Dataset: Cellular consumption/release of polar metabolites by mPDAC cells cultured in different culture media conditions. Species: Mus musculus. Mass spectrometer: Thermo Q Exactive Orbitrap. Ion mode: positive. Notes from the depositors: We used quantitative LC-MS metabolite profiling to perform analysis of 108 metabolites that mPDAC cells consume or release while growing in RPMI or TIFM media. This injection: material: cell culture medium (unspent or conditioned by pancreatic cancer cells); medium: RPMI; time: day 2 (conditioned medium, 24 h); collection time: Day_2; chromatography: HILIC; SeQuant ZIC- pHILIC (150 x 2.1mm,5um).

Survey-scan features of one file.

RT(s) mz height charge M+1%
431 253.124 5.7e4 - -
431 500.891 5.6e4 - -
431 163.076 4.9e4 - -
433 264.110 2.4e5 - -
433 302.122 2.3e5 - -
433 280.124 1.9e5 - -
433 234.134 1.7e5 - -
433 116.072 7.5e4 - -
433 190.050 7.4e4 - -
433 523.466 6.3e4 - -
433 174.113 5.8e4 - -
433 267.109 5.1e4 - -
434 244.093 4.8e5 1 13
434 244.119 4.5e5 1 15
434 325.039 1.7e5 - -
434 212.087 1.1e5 - -
434 190.083 1.1e5 - -
434 302.148 1.1e5 - -
434 230.125 7.7e4 - -
434 281.075 6.7e4 - -
434 233.114 6.0e4 - -
434 105.068 5.6e4 - -
434 423.999 5.2e4 - -
434 106.075 5.2e4 - -
435 216.124 4.7e5 - -
435 152.032 1.9e5 - -
435 212.106 1.6e5 - -
435 745.220 1.1e5 - -
435 70.034 9.5e4 - -
435 200.103 9.2e4 - -
435 235.081 8.2e4 - -
435 616.177 7.1e4 - -
435 198.076 6.3e4 - -
435 132.055 5.7e4 - -
435 250.052 5.6e4 - -
436 261.122 4.3e5 - -
436 229.123 2.7e5 - -
436 136.043 2.5e5 - -
436 349.140 2.0e5 - -
436 216.067 8.1e4 - -
